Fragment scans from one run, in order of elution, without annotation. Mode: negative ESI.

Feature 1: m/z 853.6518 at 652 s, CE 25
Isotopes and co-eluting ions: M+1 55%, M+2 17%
#m/z	INTENSITY
78.9582	82
168.0427	329
281.2495	25
282.2531	22
293.7613	17
303.2339	46
329.2499	34
330.2520	25
448.7035	17
793.6255	999
794.6076	27

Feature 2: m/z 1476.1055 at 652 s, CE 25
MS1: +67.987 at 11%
#m/z	INTENSITY
78.9580	11
140.0108	21
196.0381	14
253.2186	46
255.2029	12
255.2336	374
281.2495	999
282.2520	25
283.2641	13
434.2683	10
452.2771	47
716.5261	416
717.5275	17
1111.1967	11
1234.3160	11

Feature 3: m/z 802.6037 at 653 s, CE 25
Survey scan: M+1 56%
#m/z	INTENSITY
78.9582	115
152.9954	99
168.0432	77
253.2179	355
255.2336	132
267.2339	999
279.2346	323
281.2497	725
283.2445	268
293.2491	328
307.2647	90
327.2343	865
327.2766	55
355.2643	67
356.2690	132
357.2730	51
419.2588	111
437.2690	63
474.3335	132
492.3476	356
701.5146	122
742.5770	918

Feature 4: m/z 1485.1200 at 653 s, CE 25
#m/z	INTENSITY
78.9581	46
140.0119	47
253.2173	80
255.2336	350
256.2381	82
281.2497	999
282.2521	267
283.2649	151
284.2678	81
303.2341	353
304.2376	78
305.2493	260
306.2531	90
427.8808	41
452.2825	46
619.5577	39
716.5268	290
717.5223	191
724.5290	73
725.5392	53
766.5433	75
767.5475	116

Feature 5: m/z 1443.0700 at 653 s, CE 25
#m/z	INTENSITY
110.8504	72
184.1570	91
220.9248	90
255.2344	318
256.2406	88
281.2493	999
282.2549	219
305.2494	825
306.2541	287
716.5284	237
717.5349	240
724.5323	250
725.5413	307

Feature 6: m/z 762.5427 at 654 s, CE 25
#m/z	INTENSITY
78.9583	22
140.0118	29
227.2029	24
241.2156	31
253.2182	322
255.2337	999
281.2499	244
285.2608	25
303.2337	169
317.2511	18
327.2351	43
329.2498	459
343.2649	348
436.2849	52
446.3034	30
450.3017	56
464.3176	65
664.1423	18
702.5472	479
716.5291	71
717.5402	18
762.5488	184

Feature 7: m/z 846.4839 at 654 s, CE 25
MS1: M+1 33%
#m/z	INTENSITY
105.0513	35
112.9855	65
253.2182	48
255.2351	143
276.1214	48
279.9928	83
281.2504	393
298.0017	245
303.2345	78
335.2969	58
411.2081	196
490.2307	59
536.2318	280
536.3153	42
562.2503	177
636.2123	40
721.4062	49
846.4841	999

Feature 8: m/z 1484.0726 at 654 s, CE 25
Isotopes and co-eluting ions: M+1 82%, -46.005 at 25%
#m/z	INTENSITY
78.9582	34
140.0113	72
196.0382	42
205.1967	18
253.2171	106
255.2338	285
259.2447	55
281.2496	999
282.2560	70
283.2653	412
303.2339	867
305.2495	91
406.2469	18
434.2701	19
452.2786	34
462.3002	16
480.3120	100
716.5283	369
717.5256	23
724.5322	30
766.5430	411
767.5430	26

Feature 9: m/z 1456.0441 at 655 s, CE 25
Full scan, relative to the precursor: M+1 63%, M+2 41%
#m/z	INTENSITY
78.9581	32
123.9193	25
140.0116	37
203.1047	35
225.7631	29
253.2180	136
255.2337	344
281.2495	999
282.2549	53
303.2330	68
716.5263	367
1439.2231	32

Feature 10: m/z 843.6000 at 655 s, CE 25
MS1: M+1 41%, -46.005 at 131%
#m/z	INTENSITY
218.9504	123
228.7817	127
269.2490	170
281.2477	133
283.2656	366
291.2341	999
292.2377	837
305.2495	719
306.2541	470
332.2727	137
333.2730	213
783.5840	866

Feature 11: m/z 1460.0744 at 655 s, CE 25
#m/z	INTENSITY
140.0116	21
196.0387	15
253.2181	69
255.2336	124
267.2339	11
281.2495	999
283.2649	20
452.2808	20
460.2856	12
478.2942	23
716.5267	178
742.5427	196

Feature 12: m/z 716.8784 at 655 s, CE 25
#m/z	INTENSITY
140.0116	31
196.0383	21
253.2183	161
254.2218	12
255.2338	350
256.2376	32
281.2496	999
282.2529	100
283.2655	53
434.2697	10
452.2812	38

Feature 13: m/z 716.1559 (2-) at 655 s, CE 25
#m/z	INTENSITY
140.0114	22
196.0380	16
253.2181	168
255.2338	310
281.2495	999
283.2651	55
452.2801	60
480.3131	12

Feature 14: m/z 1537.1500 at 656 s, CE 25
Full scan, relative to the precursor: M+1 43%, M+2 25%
#m/z	INTENSITY
140.0104	64
221.5252	36
253.2180	110
255.2340	282
256.2367	69
281.2495	999
282.2534	298
283.2640	90
303.2343	195
304.2379	113
305.2457	109
380.1730	35
388.7961	38
468.1777	34
595.1174	35
716.5269	209
717.5253	190
743.5443	44

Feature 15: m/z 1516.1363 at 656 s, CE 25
#m/z	INTENSITY
105.5176	11
155.9608	11
241.0806	11
253.2177	27
256.2333	11
271.4130	14
281.2497	999
282.2529	27
303.2339	27
329.2514	15
478.2969	36
623.2554	13
742.5424	284
743.5473	16
890.9915	13
1110.9587	13

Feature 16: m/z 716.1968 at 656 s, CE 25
#m/z	INTENSITY
140.0114	32
196.0383	21
253.2182	168
255.2338	332
281.2496	999
283.2652	52
452.2799	44

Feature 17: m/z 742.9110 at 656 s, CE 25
#m/z	INTENSITY
140.0113	25
196.0382	15
253.2179	18
281.2495	999
282.2529	104
460.2876	11
478.2960	34

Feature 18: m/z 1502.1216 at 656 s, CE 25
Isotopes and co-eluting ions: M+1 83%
#m/z	INTENSITY
78.9581	16
140.0108	26
196.0379	18
253.2183	161
255.2339	247
281.2496	999
282.2525	17
283.2653	46
452.2809	33
716.5269	397
717.5290	21
742.5419	75

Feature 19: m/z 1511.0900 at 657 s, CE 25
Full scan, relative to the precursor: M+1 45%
#m/z	INTENSITY
78.9579	29
140.0113	59
196.0380	46
253.2171	36
259.2447	47
281.2496	999
282.2529	269
283.2651	329
284.2682	99
303.2339	719
304.2379	212
305.2481	23
329.2495	35
478.2968	30
480.3100	62
716.5253	24
717.5293	22
742.5432	179
743.5453	175
766.5413	210
767.5448	215
793.5623	23

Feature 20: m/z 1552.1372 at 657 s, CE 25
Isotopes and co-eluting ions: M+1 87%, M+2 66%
#m/z	INTENSITY
78.9581	28
140.0114	32
156.3624	11
196.0375	30
200.1543	11
237.0346	15
259.2446	63
267.1588	10
281.2497	60
283.2653	470
301.9000	35
303.2340	999
304.2368	15
335.1112	14
480.3116	84
544.1756	12
766.5428	542
767.5436	18
1108.2913	12

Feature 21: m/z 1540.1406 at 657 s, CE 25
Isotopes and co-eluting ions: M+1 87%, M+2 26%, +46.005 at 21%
#m/z	INTENSITY
100.4609	15
140.0110	35
196.0385	33
256.8372	18
259.2452	57
281.2497	133
282.2540	59
283.2652	446
301.9491	30
303.2339	999
304.2368	34
480.3094	100
532.8695	20
574.0114	22
589.4499	20
742.5416	20
766.5423	568
767.5417	28
965.4954	22

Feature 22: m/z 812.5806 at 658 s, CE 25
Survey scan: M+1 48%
#m/z	INTENSITY
152.9966	39
277.2181	115
281.2503	339
282.2538	372
283.2618	255
301.9458	88
303.2341	219
305.2497	999
305.2861	67
331.4028	35
392.9771	37
446.3038	41
464.3160	97
688.3381	36
725.5199	63
744.5463	218
752.5657	320
766.5428	62

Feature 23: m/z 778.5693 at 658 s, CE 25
#m/z	INTENSITY
78.9580	75
156.0817	34
168.0426	228
227.2019	38
253.2196	48
254.2202	47
255.2339	936
255.2654	43
267.2345	59
268.2365	54
284.2696	40
301.9503	74
303.2338	348
305.2498	999
331.2659	107
472.3220	51
490.3366	74
718.6004	831
778.5699	171

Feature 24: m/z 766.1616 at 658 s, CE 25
#m/z	INTENSITY
140.0112	42
196.0383	34
205.1953	17
259.2441	81
283.2652	404
303.2340	999
462.3004	14
480.3126	80

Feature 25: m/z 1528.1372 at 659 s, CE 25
#m/z	INTENSITY
78.9581	16
140.0114	22
196.0381	14
253.2175	38
255.2335	24
281.2496	999
282.2524	16
283.2649	24
284.2691	16
303.2341	50
304.2373	27
478.2959	33
716.5302	34
742.5424	275
743.5486	10
766.5427	11
767.5455	15

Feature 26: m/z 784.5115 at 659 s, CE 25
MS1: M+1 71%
#m/z	INTENSITY
140.0123	40
253.2179	405
255.2334	295
269.2505	35
281.2145	49
281.2495	999
283.2655	96
295.2660	84
452.2847	34
716.5271	367

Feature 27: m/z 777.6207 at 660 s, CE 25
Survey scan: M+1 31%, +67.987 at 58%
#m/z	INTENSITY
78.9581	65
152.9956	38
168.0428	193
224.0666	27
253.2176	166
254.2215	115
255.2337	109
256.2363	39
267.2344	180
268.2380	125
281.2484	54
283.2644	120
329.2476	47
330.2509	37
355.2664	69
356.2701	63
442.2760	34
717.5945	999

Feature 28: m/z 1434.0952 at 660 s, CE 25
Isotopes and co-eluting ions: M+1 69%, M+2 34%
#m/z	INTENSITY
76.8964	15
102.0397	16
196.0389	25
253.2182	469
255.2337	322
281.2497	999
282.2564	16
283.2650	174
288.3045	16
301.9557	35
452.2825	43
554.8748	17
716.5270	574
941.1188	18

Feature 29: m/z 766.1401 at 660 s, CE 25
#m/z	INTENSITY
78.9579	11
140.0114	36
196.0385	22
205.1960	17
259.2437	74
283.2652	427
301.9474	13
303.2340	999
462.3015	17
480.3111	73

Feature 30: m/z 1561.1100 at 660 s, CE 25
#m/z	INTENSITY
167.6077	50
203.0883	46
281.2512	257
283.2655	522
284.2680	151
303.2341	999
304.2393	260
309.2813	63
329.2510	486
330.2510	91
339.8847	57
480.3101	76
484.5574	55
567.9705	53
608.7030	56
643.8527	57
766.5432	238
767.5443	257
792.5577	170
793.5655	246
860.7095	55
1166.1112	55

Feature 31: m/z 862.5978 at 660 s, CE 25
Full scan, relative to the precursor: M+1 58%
#m/z	INTENSITY
102.8635	110
172.1371	115
281.2510	176
283.2435	348
301.9464	215
327.2352	999
432.8803	114
434.7041	138
492.3447	279
591.8121	125
767.0352	152
802.5826	539

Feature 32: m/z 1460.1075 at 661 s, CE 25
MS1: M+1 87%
#m/z	INTENSITY
78.9582	14
140.0113	20
196.0382	10
253.2181	60
255.2337	34
281.2496	999
282.2532	15
283.2645	18
478.2953	33
716.5274	74
742.5430	283

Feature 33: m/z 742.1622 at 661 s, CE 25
#m/z	INTENSITY
140.0116	22
196.0382	14
281.2496	999
460.2851	12
478.2964	37

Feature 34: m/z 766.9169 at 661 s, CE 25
#m/z	INTENSITY
78.9580	17
140.0116	48
196.0383	36
205.1964	21
259.2440	85
260.2477	12
283.2652	458
284.2687	56
303.2339	999
304.2375	138
462.3026	16
480.3115	79

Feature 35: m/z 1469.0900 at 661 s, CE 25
#m/z	INTENSITY
87.0077	276
101.0239	70
151.0181	69
281.2493	883
282.2543	190
290.0896	290
291.0932	175
295.2207	72
305.2490	999
306.2518	372
331.2658	273
332.2686	118
424.4324	78
724.5277	215
725.5376	235
742.5440	180
743.5441	138
750.5532	140
751.5572	148
837.1605	79
879.3901	78
919.1548	94

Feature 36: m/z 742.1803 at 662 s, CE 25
#m/z	INTENSITY
140.0113	22
196.0385	11
281.2495	999
460.2850	13
478.2958	34

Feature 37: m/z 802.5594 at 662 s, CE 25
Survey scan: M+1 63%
#m/z	INTENSITY
78.9581	207
152.9953	418
253.2188	326
255.2340	201
267.2350	383
279.2341	887
281.2495	816
283.2661	211
293.2497	372
297.2804	543
327.2341	348
355.2655	237
417.2414	133
419.2585	164
433.2725	326
451.2843	153
492.3502	165
621.1431	61
701.5092	98
715.5302	518
742.5746	999
802.5690	359

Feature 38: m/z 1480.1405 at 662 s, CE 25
#m/z	INTENSITY
255.2065	34
255.2337	999
267.2335	41
281.2509	68
303.2338	169
306.0853	51
334.8095	36
436.4595	39
451.4502	39
464.3135	73
702.5475	631
736.5385	50
762.5602	72

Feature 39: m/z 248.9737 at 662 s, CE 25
#m/z	INTENSITY
119.1290	6
205.1140	7
248.9740	999

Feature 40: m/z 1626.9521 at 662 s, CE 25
#m/z	INTENSITY
79.5584	165
80.7212	161
87.0078	752
113.0236	277
114.1799	222
148.3025	182
204.1013	172
207.0413	203
219.0478	174
247.2103	173
281.2491	332
285.1826	173
290.0879	999
301.1996	179
301.9533	219
668.1869	215

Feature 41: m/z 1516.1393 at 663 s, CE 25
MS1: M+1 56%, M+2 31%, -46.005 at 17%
#m/z	INTENSITY
140.0114	16
196.0388	13
253.2192	15
281.2496	999
282.2531	30
303.2333	11
399.5619	10
478.2983	35
716.5447	11
742.5424	296
743.5457	16

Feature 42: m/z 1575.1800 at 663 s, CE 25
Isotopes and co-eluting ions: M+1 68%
#m/z	INTENSITY
89.0349	69
89.8891	61
112.9849	169
163.1650	83
255.2338	431
279.2345	144
281.2495	999
282.2529	292
301.8970	92
301.9691	77
305.2491	120
307.2661	173
377.4592	75
456.0170	66
702.5497	105
703.5592	149
728.5626	187
729.5685	250
770.5775	194
771.5789	161
796.5792	134
797.5988	127

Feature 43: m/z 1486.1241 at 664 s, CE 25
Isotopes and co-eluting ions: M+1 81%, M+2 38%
#m/z	INTENSITY
78.9582	13
140.0116	20
196.0378	12
253.2183	11
281.2496	999
282.2535	15
283.2656	10
303.2345	18
460.2862	12
478.2964	38
742.5426	323
743.5389	13

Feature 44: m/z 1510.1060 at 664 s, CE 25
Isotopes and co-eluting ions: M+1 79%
#m/z	INTENSITY
78.9581	27
140.0113	38
196.0381	37
205.1965	20
253.2181	16
255.2343	52
259.2441	66
281.2494	462
282.2527	52
283.2653	433
303.2339	999
329.2495	46
331.2650	17
478.2928	19
480.3108	72
702.5483	17
742.5439	125
766.3836	27
766.5408	470
767.5497	18
792.5602	40
1069.3165	17

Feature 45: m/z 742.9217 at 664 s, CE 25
#m/z	INTENSITY
140.0112	27
196.0372	14
281.2495	999
282.2530	147
460.2870	10
478.2959	34

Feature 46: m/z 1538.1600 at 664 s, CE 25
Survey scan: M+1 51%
#m/z	INTENSITY
255.2335	180
256.2366	63
281.2496	999
282.2528	159
283.2643	117
284.2677	78
301.9529	69
303.2328	184
304.2381	91
305.2454	47
329.2491	160
330.2526	90
331.2600	50
361.7493	42
419.5274	46
441.0161	47
716.5244	56
729.5707	46
742.5381	266
793.5624	144
794.5600	49
1498.5865	56

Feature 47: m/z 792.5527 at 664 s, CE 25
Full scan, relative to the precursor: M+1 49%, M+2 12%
#m/z	INTENSITY
140.0110	55
168.0431	16
196.0384	45
231.2126	17
241.2176	187
255.2337	452
256.2385	18
259.2448	46
269.2496	248
281.2503	32
282.2531	47
283.2650	521
284.2571	20
285.2602	75
303.2340	492
305.2501	31
309.2810	195
329.2498	999
480.3100	70
506.3282	30
732.5622	298
792.5590	272

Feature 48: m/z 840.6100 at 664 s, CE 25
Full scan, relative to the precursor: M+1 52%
#m/z	INTENSITY
78.9578	12
152.9960	10
261.2589	17
301.9469	21
303.2344	82
304.2378	56
305.2495	999
306.2534	14
331.2656	135
466.3331	16
474.3374	29
492.3482	97
493.3524	11
494.3543	11
753.5470	12
780.5934	415

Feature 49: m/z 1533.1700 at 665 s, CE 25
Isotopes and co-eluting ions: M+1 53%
#m/z	INTENSITY
78.9581	12
168.0425	17
253.2181	18
255.2336	152
256.2355	47
281.2496	999
282.2532	249
283.2664	24
301.9534	14
303.2356	12
446.3075	13
464.3160	68
465.3222	24
701.5175	16
702.5346	16
703.5517	14
728.5638	485
729.5681	482
754.5873	13
755.5806	17
788.5817	24
789.5788	32

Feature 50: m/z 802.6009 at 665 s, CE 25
#m/z	INTENSITY
78.9583	130
152.9950	215
253.2177	196
255.2338	77
267.2342	115
279.2346	337
281.2497	371
283.2675	202
293.2497	999
295.2643	63
297.2804	227
307.2657	42
327.2351	140
355.2654	38
419.2582	139
433.2754	116
437.2689	62
451.2880	44
466.3343	69
701.5160	49
715.5309	300
742.5745	616

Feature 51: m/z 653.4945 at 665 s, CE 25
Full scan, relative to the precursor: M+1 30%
#m/z	INTENSITY
112.9852	132
131.0045	77
254.2502	274
301.9040	192
312.2572	176
337.2876	476
353.2637	111
363.2660	121
381.2771	999
415.2666	753

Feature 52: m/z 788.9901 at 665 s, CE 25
#m/z	INTENSITY
168.0423	16
253.2178	21
255.2337	126
256.2369	12
281.2496	999
282.2532	97
446.3061	28
464.3169	68
728.5634	272
729.5676	88

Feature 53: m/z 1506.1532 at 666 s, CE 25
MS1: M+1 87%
#m/z	INTENSITY
122.4535	47
193.1396	40
255.2340	999
255.2624	86
259.4243	52
281.2497	898
301.8725	45
329.2499	49
446.3075	51
464.3176	138
702.5492	600
728.5634	679
762.5471	46
856.2574	51

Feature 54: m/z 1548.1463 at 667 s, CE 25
#m/z	INTENSITY
99.2709	79
101.5979	75
136.7360	73
188.6836	65
245.5082	80
255.2335	331
281.2493	999
283.2448	260
327.2336	784
464.3189	154
668.4475	86
728.5626	359
744.5645	319
774.5495	592
933.4510	76

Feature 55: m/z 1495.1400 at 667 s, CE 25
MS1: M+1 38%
#m/z	INTENSITY
281.2487	119
283.2431	78
305.2518	269
327.2356	275
331.2655	999
332.2691	340
408.7409	59
436.2823	95
750.5443	260
751.5494	276
774.5475	85
775.5524	128

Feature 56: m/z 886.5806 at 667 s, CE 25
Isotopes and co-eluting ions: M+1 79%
#m/z	INTENSITY
112.9850	999
230.1579	40
358.8710	47
430.8114	36

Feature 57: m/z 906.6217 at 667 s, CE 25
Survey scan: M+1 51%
#m/z	INTENSITY
75.0262	149
112.9852	765
154.8441	144
283.2659	373
285.2607	214
301.9493	261
309.2806	535
329.2508	999
355.2663	495
504.8887	197
558.1185	155
846.6006	769
906.6144	387

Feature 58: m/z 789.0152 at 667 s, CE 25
#m/z	INTENSITY
168.0428	17
253.2180	37
255.2338	95
256.2367	13
281.2496	999
282.2533	162
446.3056	28
464.3172	72
465.3200	13
728.5635	207
729.5672	149

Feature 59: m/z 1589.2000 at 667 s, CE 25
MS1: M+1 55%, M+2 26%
#m/z	INTENSITY
213.9218	71
253.2190	34
255.2349	77
262.1728	25
267.2352	55
269.2510	38
281.2141	47
281.2495	999
282.2533	236
295.2658	182
344.9672	26
366.8201	30
464.3181	36
728.5634	209
729.5674	187
754.5770	121
755.5793	119
758.5741	115
759.5793	94
784.5929	140
785.5854	150
1177.2239	27

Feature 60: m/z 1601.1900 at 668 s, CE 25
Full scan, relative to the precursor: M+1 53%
#m/z	INTENSITY
76.6400	79
87.0075	114
100.7838	72
112.9848	419
127.5845	73
252.8958	82
255.2357	213
281.2494	999
282.2521	293
283.2641	175
290.0903	170
305.2497	381
306.2533	154
307.2649	119
364.0325	81
538.5120	71
561.4847	75
728.5667	294
729.5643	326
770.5586	77
796.5928	352
797.5920	318

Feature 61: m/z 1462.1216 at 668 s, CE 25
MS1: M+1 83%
#m/z	INTENSITY
78.9584	32
101.0785	34
118.0907	29
129.0427	37
223.1662	37
253.2178	229
254.2218	56
255.2321	77
279.2331	456
281.2498	999
282.2529	101
283.2650	229
284.2701	46
478.2981	48
716.5277	95
717.5278	63
718.5331	52
742.5428	423
1184.0156	43

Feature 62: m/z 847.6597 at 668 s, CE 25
#m/z	INTENSITY
78.9583	94
168.0434	181
267.2336	79
268.2378	89
269.2393	37
281.2495	444
281.2778	43
282.2526	552
283.2560	349
284.2607	76
295.2644	183
296.2684	260
297.2714	164
298.2765	61
301.9522	70
310.2849	54
350.7448	32
436.0621	36
639.6183	36
785.5914	36
787.6234	999
788.6566	44

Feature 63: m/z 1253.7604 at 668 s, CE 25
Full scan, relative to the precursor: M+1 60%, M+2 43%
#m/z	INTENSITY
94.5791	136
97.4973	139
160.4628	148
301.9784	155
634.5405	163
1253.7614	999

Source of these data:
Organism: Homo sapiens
MS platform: ABI Sciex 6600 TripleTOF
Material: Cultured cells
Strain: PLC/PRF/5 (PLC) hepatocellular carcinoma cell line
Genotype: circLARP2 knockout
Run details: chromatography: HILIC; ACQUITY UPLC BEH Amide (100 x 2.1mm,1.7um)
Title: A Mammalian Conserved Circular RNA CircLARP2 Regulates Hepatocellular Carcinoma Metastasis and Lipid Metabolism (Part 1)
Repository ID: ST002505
